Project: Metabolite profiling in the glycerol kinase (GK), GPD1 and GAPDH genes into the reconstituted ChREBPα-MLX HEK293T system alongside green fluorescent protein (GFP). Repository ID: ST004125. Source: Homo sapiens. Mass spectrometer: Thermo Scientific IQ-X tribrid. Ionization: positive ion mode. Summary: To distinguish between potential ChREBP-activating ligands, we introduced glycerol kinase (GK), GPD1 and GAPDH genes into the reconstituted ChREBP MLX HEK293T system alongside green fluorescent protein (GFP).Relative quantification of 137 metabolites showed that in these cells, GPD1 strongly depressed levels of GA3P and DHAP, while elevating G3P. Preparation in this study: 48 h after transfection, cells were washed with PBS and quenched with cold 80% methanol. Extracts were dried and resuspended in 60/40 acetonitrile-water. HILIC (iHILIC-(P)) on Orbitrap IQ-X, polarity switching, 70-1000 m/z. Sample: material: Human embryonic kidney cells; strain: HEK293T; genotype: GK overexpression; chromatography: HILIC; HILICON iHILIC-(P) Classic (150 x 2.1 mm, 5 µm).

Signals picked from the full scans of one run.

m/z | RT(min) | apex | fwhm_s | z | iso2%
171.113 | 5.46 | 1.4e6 | 44 | 1 | -
177.069 | 5.48 | 4.4e6 | 9 | 1 | 4
213.124 | 5.48 | 2.0e6 | 21 | 1 | -
248.150 | 5.51 | 9.8e6 | 9 | 1 | 1
114.066 | 5.51 | 1.5e6 | 52 | - | -
186.113 | 5.53 | 2.7e6 | 9 | 1 | -
138.055 | 5.56 | 1.5e6 | 15 | 1 | -
243.038 | 5.56 | 7.3e5 | 11 | 1 | 7
112.051 | 5.58 | 3.3e6 | 9 | 1 | -
244.093 | 5.58 | 2.3e6 | 9 | 1 | 1
205.097 | 5.61 | 2.8e7 | 12 | 1 | 1
188.071 | 5.61 | 1.6e7 | 12 | 1 | 1
130.050 | 5.61 | 3.3e6 | 18 | 1 | -
159.092 | 5.61 | 2.1e6 | 11 | 1 | -
243.053 | 5.63 | 2.1e6 | 12 | 1 | 7
160.108 | 5.66 | 2.4e6 | 8 | 1 | -
104.071 | 5.68 | 6.4e6 | 11 | 1 | -
280.140 | 5.68 | 1.7e6 | 12 | 1 | 2
232.118 | 5.68 | 1.6e6 | 15 | 1 | -
170.118 | 5.68 | 1.1e6 | 11 | 1 | -
223.108 | 5.68 | 8.3e5 | 11 | 1 | -
188.056 | 5.71 | 8.2e5 | 9 | 1 | -
178.087 | 5.74 | 4.2e6 | 9 | 1 | -
157.061 | 5.76 | 7.8e6 | 9 | 1 | 1
258.109 | 5.79 | 1.7e6 | 6 | 1 | -
711.071 | 5.79 | 1.5e6 | 11 | 1 | 106
715.065 | 5.79 | 1.4e6 | 11 | 1 | 56
130.086 | 5.81 | 7.1e5 | 6 | - | -
194.048 | 5.84 | 1.9e7 | 11 | 1 | 4
148.097 | 5.84 | 2.8e6 | 11 | 1 | -
176.038 | 5.84 | 1.5e6 | 11 | - | -
146.027 | 5.84 | 1.5e6 | 11 | 1 | 4
117.055 | 5.84 | 1.2e6 | 9 | 1 | -
158.027 | 5.84 | 9.4e5 | 9 | 1 | 5
135.065 | 5.87 | 1.4e6 | 8 | 1 | -
175.058 | 5.87 | 1.3e6 | 6 | - | -
155.011 | 5.87 | 1.2e6 | 8 | 1 | -
99.044 | 5.87 | 1.2e6 | 9 | 1 | -
153.076 | 5.87 | 9.8e5 | 8 | 1 | -
166.073 | 5.89 | 4.0e6 | 11 | 1 | -
72.081 | 5.94 | 1.9e7 | 6 | - | -
218.114 | 5.94 | 9.3e5 | 9 | 1 | -
144.102 | 5.94 | 7.2e5 | 8 | 1 | -
118.086 | 5.97 | 9.0e7 | 11 | 1 | 1
130.086 | 5.97 | 3.0e6 | 8 | 1 | -
175.072 | 5.97 | 7.1e5 | 8 | 1 | -
72.081 | 5.99 | 2.4e7 | 11 | 1 | -
70.065 | 5.99 | 1.2e6 | 6 | - | -
163.054 | 5.99 | 9.0e5 | 9 | - | -
118.090 | 5.99 | 7.9e5 | 8 | - | -
240.109 | 6.02 | 1.4e6 | 9 | 1 | -
127.050 | 6.07 | 1.9e6 | 7 | - | -
278.065 | 6.07 | 1.2e6 | 7 | - | -
160.097 | 6.07 | 1.0e6 | 7 | - | -
203.139 | 6.07 | 9.3e5 | 7 | - | -
327.159 | 6.07 | 8.9e5 | 7 | - | -
70.065 | 6.09 | 7.8e7 | 6 | 1 | -
144.982 | 6.09 | 1.3e6 | 37 | - | -
116.071 | 6.12 | 1.3e9 | 9 | 1 | -
117.074 | 6.12 | 8.6e7 | 9 | 1 | -
194.048 | 6.12 | 3.4e6 | 6 | - | -
132.102 | 6.12 | 2.6e6 | 19 | - | -
368.167 | 6.12 | 1.4e6 | 6 | - | -
131.082 | 6.12 | 1.3e6 | 12 | - | -
231.134 | 6.12 | 1.2e6 | 10 | - | -
250.051 | 6.12 | 8.4e5 | 13 | - | -
115.742 | 6.12 | 6.9e5 | 10 | - | -
70.065 | 6.16 | 4.5e7 | 7 | 1 | -
116.064 | 6.19 | 6.8e5 | 7 | - | -
157.097 | 6.21 | 7.1e6 | 9 | 1 | -
304.133 | 6.21 | 1.3e6 | 7 | 1 | -
228.100 | 6.24 | 1.3e7 | 9 | 1 | -
277.086 | 6.24 | 1.0e7 | 7 | 1 | 4
212.095 | 6.24 | 6.8e6 | 13 | 1 | 6
156.102 | 6.24 | 2.6e6 | 7 | 1 | 20
713.068 | 6.24 | 1.9e6 | 19 | - | -
711.071 | 6.24 | 1.7e6 | 19 | 1 | -
204.123 | 6.24 | 1.1e6 | 6 | - | -
709.074 | 6.24 | 7.5e5 | 19 | - | -
170.093 | 6.26 | 1.4e7 | 7 | 1 | -
70.065 | 6.26 | 1.1e7 | 4 | - | -
173.092 | 6.26 | 2.1e6 | 7 | - | -
715.065 | 6.26 | 1.6e6 | 18 | - | -
717.062 | 6.26 | 9.6e5 | 18 | - | -
124.087 | 6.26 | 9.3e5 | 9 | - | -
219.027 | 6.26 | 8.6e5 | 7 | - | -
180.087 | 6.28 | 3.9e6 | 7 | 1 | -
85.028 | 6.28 | 1.9e6 | 7 | 1 | -
127.039 | 6.28 | 1.6e6 | 6 | 1 | -
145.050 | 6.28 | 1.5e6 | 7 | - | -
198.098 | 6.28 | 1.1e6 | 6 | 1 | -
234.080 | 6.28 | 1.0e6 | 6 | - | -
203.053 | 6.28 | 6.9e5 | 6 | - | -
224.059 | 6.31 | 2.0e6 | 6 | 1 | 4
218.103 | 6.33 | 1.2e6 | 8 | 1 | -
148.097 | 6.33 | 9.8e5 | 8 | - | -
192.087 | 6.36 | 1.1e6 | 6 | 1 | -
132.102 | 6.41 | 1.4e6 | 35 | - | -
159.077 | 6.41 | 7.2e5 | 34 | - | -
116.071 | 6.44 | 1.6e7 | 6 | - | -
350.102 | 6.44 | 9.3e5 | 8 | - | -
289.050 | 6.46 | 1.1e6 | 6 | - | -
279.047 | 6.46 | 1.1e6 | 8 | - | -
165.055 | 6.49 | 2.2e7 | 6 | 1 | 6
170.093 | 6.49 | 2.0e7 | 6 | 1 | -
136.076 | 6.49 | 1.4e7 | 6 | 1 | -
247.058 | 6.49 | 1.2e7 | 6 | 1 | -
174.033 | 6.49 | 2.1e6 | 6 | - | -
123.044 | 6.49 | 2.0e6 | 6 | 1 | -
362.103 | 6.49 | 2.0e6 | 4 | 1 | -
114.055 | 6.49 | 1.7e6 | 4 | - | -
380.113 | 6.49 | 1.6e6 | 6 | 1 | -
198.089 | 6.49 | 1.5e6 | 6 | - | -
147.044 | 6.49 | 1.3e6 | 6 | - | -
119.049 | 6.49 | 9.3e5 | 7 | - | -
304.097 | 6.49 | 9.2e5 | 6 | - | -
254.070 | 6.49 | 8.1e5 | 6 | - | -
220.064 | 6.49 | 7.0e5 | 10 | - | -
182.081 | 6.51 | 1.3e8 | 7 | 1 | -
189.124 | 6.51 | 6.8e6 | 6 | 1 | -
146.081 | 6.51 | 1.1e6 | 10 | - | -
344.092 | 6.51 | 7.7e5 | 7 | - | -
148.097 | 6.51 | 7.3e5 | 10 | - | -
103.039 | 6.54 | 1.1e6 | 10 | - | -
162.113 | 6.56 | 3.2e8 | 9 | 1 | 1
213.098 | 6.56 | 1.5e6 | 7 | 1 | -
163.110 | 6.56 | 1.2e6 | 9 | - | -
133.061 | 6.58 | 1.3e6 | 6 | - | -
90.091 | 6.58 | 9.0e5 | 10 | - | -
205.068 | 6.58 | 8.0e5 | 6 | - | -
247.129 | 6.58 | 6.7e5 | 13 | 1 | -
146.118 | 6.61 | 4.7e7 | 4 | - | -
178.071 | 6.61 | 5.0e6 | 6 | 1 | -
263.070 | 6.61 | 4.1e6 | 6 | 1 | -
166.053 | 6.61 | 3.8e6 | 6 | 1 | -
147.022 | 6.61 | 3.0e6 | 7 | - | -
252.108 | 6.61 | 2.7e6 | 7 | - | -
134.081 | 6.61 | 8.8e5 | 7 | - | -
320.075 | 6.61 | 8.2e5 | 6 | - | -
282.119 | 6.63 | 9.0e6 | 9 | 1 | 2
262.129 | 6.63 | 2.2e6 | 7 | 1 | -
310.114 | 6.66 | 4.9e6 | 7 | 1 | 2
274.092 | 6.66 | 2.3e6 | 7 | 1 | -
292.103 | 6.66 | 2.1e6 | 9 | 1 | -
348.070 | 6.66 | 1.2e6 | 9 | 1 | 6
146.118 | 6.68 | 1.5e8 | 6 | 1 | -
160.133 | 6.68 | 5.5e7 | 6 | 1 | -
349.118 | 6.68 | 3.6e7 | 7 | 1 | 4
144.102 | 6.68 | 1.0e7 | 8 | 1 | 11
322.107 | 6.68 | 1.4e6 | 8 | 1 | -
264.101 | 6.68 | 9.8e5 | 15 | 1 | -
104.071 | 6.71 | 5.3e6 | 9 | 1 | -
129.066 | 6.71 | 3.6e6 | 8 | 1 | -
304.097 | 6.71 | 1.6e6 | 8 | 1 | 6
293.064 | 6.73 | 8.1e5 | 8 | - | -
102.128 | 6.76 | 7.5e5 | 32 | - | -
118.086 | 6.79 | 3.4e7 | 8 | 1 | -
175.108 | 6.79 | 9.6e6 | 8 | 1 | -
100.076 | 6.79 | 3.2e6 | 6 | 1 | -
87.044 | 6.79 | 2.0e6 | 12 | 1 | -
148.097 | 6.79 | 1.8e6 | 8 | 1 | -
132.066 | 6.79 | 8.5e5 | 5 | - | -
118.123 | 6.81 | 2.1e6 | 12 | 1 | -
114.066 | 6.81 | 1.8e6 | 15 | 1 | 8
131.082 | 6.81 | 8.6e5 | 5 | - | -
116.071 | 6.84 | 2.0e7 | 14 | 1 | 3
176.092 | 6.84 | 5.9e6 | 8 | 1 | -
151.054 | 6.84 | 1.9e6 | 8 | 1 | 4
156.102 | 6.84 | 1.6e6 | 8 | 1 | -
295.096 | 6.84 | 1.6e6 | 9 | 1 | 6
171.113 | 6.84 | 1.2e6 | 17 | - | -
233.114 | 6.84 | 8.6e5 | 9 | 1 | -
227.103 | 6.84 | 7.1e5 | 8 | - | -
228.100 | 6.86 | 2.1e7 | 11 | 1 | 1
117.066 | 6.86 | 1.5e7 | 6 | 1 | 1
189.087 | 6.86 | 1.1e7 | 6 | 1 | 1
284.080 | 6.86 | 4.1e6 | 9 | 1 | 4
229.119 | 6.86 | 2.1e6 | 9 | 1 | -
102.128 | 6.86 | 8.4e5 | 8 | 1 | -
184.074 | 6.86 | 7.4e5 | 8 | - | -
90.055 | 6.89 | 3.4e6 | 6 | 1 | -
204.098 | 6.89 | 1.5e6 | 10 | 1 | -
134.081 | 6.89 | 6.7e5 | 8 | - | -
126.022 | 6.91 | 7.5e7 | 10 | 1 | 5
251.037 | 6.91 | 1.7e7 | 7 | 1 | 9
501.067 | 6.91 | 3.7e6 | 7 | 1 | 17
626.081 | 6.91 | 2.5e6 | 7 | 1 | 26
376.052 | 6.91 | 1.7e6 | 7 | 1 | -
108.011 | 6.91 | 1.1e6 | 7 | - | -
143.049 | 6.91 | 1.0e6 | 7 | - | -
751.096 | 6.91 | 9.5e5 | 7 | 1 | 26
876.110 | 6.91 | 7.4e5 | 7 | 1 | 34
102.055 | 6.94 | 1.0e7 | 4 | - | -
74.060 | 6.94 | 6.3e6 | 4 | 1 | -
245.080 | 6.96 | 2.8e6 | 7 | 1 | 5
495.110 | 6.96 | 2.5e6 | 6 | 1 | 13
620.125 | 6.96 | 1.3e6 | 6 | 1 | 18
745.139 | 6.96 | 1.0e6 | 6 | 1 | 21
120.066 | 7.01 | 1.0e8 | 10 | 1 | 1
102.055 | 7.01 | 2.5e7 | 7 | 1 | -
74.060 | 7.01 | 1.5e7 | 9 | 1 | -
121.069 | 7.01 | 5.2e6 | 10 | 1 | -
103.058 | 7.01 | 1.0e6 | 9 | 1 | -
84.044 | 7.01 | 7.7e5 | 9 | 1 | -
212.095 | 7.03 | 6.4e6 | 29 | - | -
102.055 | 7.06 | 1.5e7 | 6 | 1 | 1
188.103 | 7.06 | 7.7e6 | 8 | 1 | -
385.130 | 7.06 | 3.3e6 | 7 | 1 | 4
252.108 | 7.06 | 1.8e6 | 7 | 1 | -
146.081 | 7.06 | 7.3e5 | 12 | 1 | -
233.113 | 7.06 | 7.1e5 | 7 | 1 | -
318.130 | 7.08 | 2.2e6 | 9 | 1 | 2
343.235 | 7.11 | 3.3e6 | 8 | 1 | 2
250.051 | 7.11 | 1.0e6 | 9 | 1 | 8
129.066 | 7.11 | 7.0e5 | 8 | 1 | -
172.121 | 7.14 | 1.3e6 | 8 | 2 | -
321.123 | 7.14 | 7.3e5 | 14 | 1 | 5
162.113 | 7.16 | 3.3e6 | 8 | 1 | -
250.086 | 7.16 | 1.4e6 | 9 | 1 | 5
309.130 | 7.19 | 1.1e7 | 11 | 1 | 2
347.086 | 7.19 | 1.8e6 | 8 | 1 | 6
272.080 | 7.19 | 1.3e6 | 8 | 1 | 4
208.014 | 7.19 | 8.3e5 | 8 | - | -
147.077 | 7.19 | 8.2e5 | 12 | 1 | -
331.112 | 7.19 | 7.7e5 | 8 | 1 | -
339.109 | 7.21 | 3.2e6 | 8 | 1 | -
132.066 | 7.24 | 3.4e7 | 9 | 1 | 1
170.058 | 7.24 | 3.3e7 | 9 | 1 | 1
90.055 | 7.24 | 4.2e6 | 5 | - | -
72.081 | 7.24 | 1.2e6 | 9 | 1 | -
248.035 | 7.24 | 7.9e5 | 9 | - | -
238.092 | 7.26 | 1.6e6 | 10 | 1 | -
258.091 | 7.26 | 8.6e5 | 6 | - | -
156.077 | 7.29 | 1.4e8 | 6 | 1 | -
110.071 | 7.29 | 7.1e6 | 6 | 1 | -
325.128 | 7.29 | 3.3e6 | 6 | 1 | -
138.066 | 7.29 | 2.4e6 | 6 | - | -
118.086 | 7.29 | 1.9e6 | 18 | - | -
157.074 | 7.29 | 1.4e6 | 6 | - | -
251.124 | 7.29 | 1.2e6 | 7 | - | -
86.060 | 7.29 | 1.2e6 | 6 | - | -
111.055 | 7.29 | 7.4e5 | 7 | - | -
102.128 | 7.29 | 6.9e5 | 21 | - | -
251.070 | 7.29 | 6.8e5 | 6 | - | -
90.055 | 7.31 | 8.2e7 | 9 | 1 | -
288.075 | 7.31 | 1.3e7 | 7 | 1 | 5
132.070 | 7.31 | 2.1e6 | 10 | - | -
301.128 | 7.31 | 2.1e6 | 6 | - | -
247.140 | 7.31 | 1.8e6 | 6 | - | -
377.123 | 7.31 | 1.1e6 | 6 | - | -
270.064 | 7.31 | 8.8e5 | 7 | - | -
666.133 | 7.36 | 4.3e6 | 9 | 1 | 6
90.057 | 7.36 | 9.0e5 | 9 | - | -
132.077 | 7.38 | 4.2e8 | 13 | 1 | 1
263.146 | 7.38 | 2.3e7 | 7 | 1 | 1
133.080 | 7.38 | 2.1e7 | 13 | 1 | -
133.074 | 7.38 | 4.8e6 | 13 | - | -
170.033 | 7.38 | 7.2e5 | 7 | - | -
525.286 | 7.41 | 1.4e6 | 6 | - | -
389.180 | 7.43 | 1.0e7 | 7 | 1 | 2
258.110 | 7.46 | 1.4e8 | 10 | 1 | 1
110.027 | 7.46 | 1.4e7 | 7 | 1 | 5
515.213 | 7.46 | 3.2e6 | 7 | 1 | -
104.107 | 7.46 | 2.3e6 | 7 | 1 | -
92.016 | 7.46 | 1.2e6 | 7 | - | -
296.066 | 7.46 | 8.0e5 | 7 | - | -
348.071 | 7.48 | 2.4e6 | 9 | 1 | -
284.107 | 7.48 | 7.8e5 | 12 | - | -
362.084 | 7.50 | 9.0e5 | 13 | - | -
129.066 | 7.53 | 7.4e7 | 7 | 1 | -
83.060 | 7.53 | 3.4e6 | 7 | - | -
308.091 | 7.55 | 1.7e8 | 9 | 1 | 4
615.176 | 7.55 | 4.8e6 | 9 | 1 | 10
179.049 | 7.55 | 3.3e6 | 10 | - | -
114.066 | 7.55 | 2.5e6 | 33 | - | -
77.022 | 7.55 | 7.5e5 | 9 | - | -
77.023 | 7.55 | 6.8e5 | 9 | - | -
346.048 | 7.58 | 2.1e6 | 9 | 1 | 9
330.073 | 7.58 | 9.6e5 | 10 | - | -
148.080 | 7.60 | 2.2e7 | 9 | 1 | -
133.061 | 7.60 | 7.0e6 | 9 | 1 | -
233.077 | 7.60 | 7.1e5 | 7 | - | -
147.077 | 7.63 | 3.8e8 | 9 | 1 | 1
130.050 | 7.63 | 2.0e8 | 9 | 1 | 1
84.044 | 7.63 | 2.1e7 | 9 | 1 | -
101.071 | 7.63 | 6.6e6 | 9 | 1 | -
131.047 | 7.63 | 8.1e5 | 7 | - | -
148.061 | 7.65 | 1.3e8 | 12 | 1 | 1
102.055 | 7.65 | 8.8e6 | 10 | 1 | -
114.066 | 7.65 | 3.1e6 | 7 | 1 | 9
321.123 | 7.65 | 1.4e6 | 7 | - | -
236.150 | 7.65 | 1.2e6 | 7 | - | -
263.088 | 7.65 | 9.6e5 | 7 | - | -
194.048 | 7.68 | 4.4e6 | 6 | - | -
304.114 | 7.68 | 8.5e5 | 6 | - | -
177.022 | 7.68 | 7.3e5 | 6 | - | -
132.077 | 7.70 | 9.5e7 | 6 | 1 | -
664.117 | 7.70 | 4.2e7 | 8 | 1 | 7
116.071 | 7.70 | 3.0e7 | 5 | 1 | -
90.055 | 7.70 | 7.4e6 | 5 | - | -
162.113 | 7.70 | 6.3e6 | 9 | - | -
120.066 | 7.70 | 5.0e6 | 12 | - | -
70.065 | 7.70 | 1.2e6 | 6 | - | -
133.074 | 7.70 | 1.0e6 | 6 | - | -
73.790 | 7.70 | 9.0e5 | 6 | - | -
170.058 | 7.70 | 8.4e5 | 18 | - | -
123.055 | 7.73 | 6.3e6 | 15 | 1 | -
146.093 | 7.73 | 5.9e6 | 8 | 1 | -
90.055 | 7.78 | 2.4e7 | 12 | 1 | 1
105.074 | 7.80 | 9.0e5 | 5 | - | -
90.055 | 7.83 | 2.8e7 | 6 | 1 | -
134.045 | 7.83 | 5.3e6 | 7 | 1 | -
104.071 | 7.85 | 7.8e7 | 9 | 1 | -
87.044 | 7.85 | 2.2e7 | 4 | 1 | 1
117.066 | 7.85 | 2.6e6 | 7 | - | -
470.145 | 7.85 | 7.4e5 | 7 | 1 | -
104.071 | 7.88 | 8.7e7 | 6 | 1 | -
86.060 | 7.88 | 1.5e7 | 7 | 1 | -
245.113 | 7.88 | 5.4e6 | 7 | 1 | -
162.076 | 7.88 | 3.5e6 | 7 | 1 | -
114.066 | 7.88 | 3.2e6 | 17 | - | -
106.050 | 7.88 | 3.1e6 | 7 | 1 | -
323.145 | 7.88 | 1.7e6 | 7 | 1 | -
274.069 | 7.88 | 1.4e6 | 7 | 1 | -
87.044 | 7.90 | 2.7e7 | 6 | 1 | -
228.100 | 7.90 | 1.2e7 | 10 | 1 | 1
212.095 | 7.90 | 5.9e6 | 9 | 1 | 4
76.039 | 7.90 | 3.7e6 | 9 | 1 | -
285.120 | 7.90 | 8.5e5 | 7 | 1 | -
156.042 | 7.93 | 4.8e6 | 8 | 1 | -
768.123 | 7.93 | 1.4e6 | 9 | 1 | 8
266.124 | 7.93 | 7.1e5 | 6 | - | -
118.086 | 7.95 | 3.2e6 | 8 | 1 | -
339.109 | 7.95 | 3.0e6 | 8 | 1 | -
192.033 | 7.95 | 8.1e5 | 8 | - | -
262.051 | 8.00 | 3.8e6 | 23 | 1 | 3
222.029 | 8.00 | 1.4e6 | 13 | 1 | 8
184.073 | 8.03 | 2.6e8 | 12 | 1 | -
367.140 | 8.03 | 4.9e7 | 9 | 1 | 2
216.063 | 8.03 | 1.4e7 | 7 | 1 | 1
550.206 | 8.03 | 4.1e6 | 6 | 1 | 4
198.053 | 8.03 | 2.0e6 | 7 | 1 | -
399.130 | 8.03 | 1.9e6 | 7 | 1 | -
86.096 | 8.03 | 8.8e5 | 13 | 1 | -
206.055 | 8.03 | 8.6e5 | 10 | - | -
185.071 | 8.05 | 7.4e5 | 12 | - | -
98.984 | 8.08 | 7.1e5 | 4 | - | -
309.130 | 8.10 | 8.2e5 | 9 | 1 | -
173.021 | 8.13 | 6.6e6 | 6 | 1 | 1
98.984 | 8.13 | 1.7e6 | 4 | - | -
227.114 | 8.13 | 9.7e5 | 7 | - | -
364.073 | 8.13 | 8.6e5 | 7 | - | -
345.035 | 8.13 | 7.5e5 | 6 | - | -
361.183 | 8.15 | 1.8e6 | 9 | 1 | -
231.098 | 8.15 | 7.9e5 | 9 | - | -
132.077 | 8.20 | 2.9e7 | 27 | 1 | -
176.103 | 8.20 | 5.5e6 | 8 | 1 | -
159.077 | 8.20 | 2.5e6 | 8 | 1 | -
90.055 | 8.20 | 1.9e6 | 47 | - | -
162.113 | 8.20 | 1.6e6 | 11 | 1 | -
129.066 | 8.20 | 9.2e5 | 18 | - | -
260.053 | 8.25 | 8.8e5 | 8 | - | -
204.087 | 8.32 | 1.7e7 | 9 | 1 | 1
608.090 | 8.32 | 1.6e7 | 9 | 1 | 5
186.076 | 8.32 | 6.7e6 | 7 | 1 | -
258.110 | 8.32 | 5.6e6 | 19 | 1 | 1
138.055 | 8.32 | 3.8e6 | 9 | 1 | -
168.066 | 8.32 | 1.8e6 | 9 | 1 | -
405.010 | 8.32 | 1.4e6 | 7 | 1 | -
144.066 | 8.32 | 1.2e6 | 7 | 1 | -
422.037 | 8.32 | 7.1e5 | 7 | 1 | -
819.126 | 8.35 | 3.4e6 | 7 | 1 | 8
616.046 | 8.35 | 9.2e5 | 7 | 1 | -
212.043 | 8.40 | 9.9e7 | 9 | 1 | 1
423.080 | 8.40 | 1.4e7 | 7 | 1 | 2
634.115 | 8.40 | 2.5e6 | 6 | 1 | 4
194.033 | 8.40 | 1.3e6 | 7 | 1 | -
395.110 | 8.40 | 1.2e6 | 9 | 1 | -
213.041 | 8.40 | 1.0e6 | 9 | - | -
114.066 | 8.42 | 1.0e7 | 13 | 1 | -
324.060 | 8.50 | 1.4e6 | 8 | 1 | -
615.155 | 8.50 | 7.3e5 | 8 | 1 | 6
335.074 | 8.60 | 2.7e6 | 7 | 1 | 3
428.038 | 8.62 | 2.0e7 | 9 | 1 | 2
136.062 | 8.62 | 1.1e6 | 17 | 1 | -
209.059 | 8.62 | 8.7e5 | 7 | 1 | 5
855.067 | 8.62 | 7.2e5 | 6 | 1 | 6
147.077 | 8.65 | 3.7e6 | 29 | - | -
130.050 | 8.65 | 1.7e6 | 29 | - | -
248.077 | 8.67 | 5.1e6 | 14 | 1 | 2
116.071 | 8.70 | 4.0e6 | 6 | - | -
263.124 | 8.70 | 6.7e5 | 8 | 1 | -
205.082 | 8.73 | 1.1e6 | 9 | 1 | -
243.027 | 8.80 | 8.2e5 | 8 | 1 | -
298.097 | 8.83 | 7.1e5 | 16 | 1 | 5
191.067 | 8.88 | 9.2e5 | 9 | 1 | 5
399.145 | 8.91 | 7.5e6 | 9 | 1 | 4
223.075 | 8.93 | 4.6e7 | 9 | 1 | 5
134.027 | 8.93 | 2.0e6 | 8 | 1 | 4
261.031 | 8.93 | 8.3e5 | 9 | 1 | 9
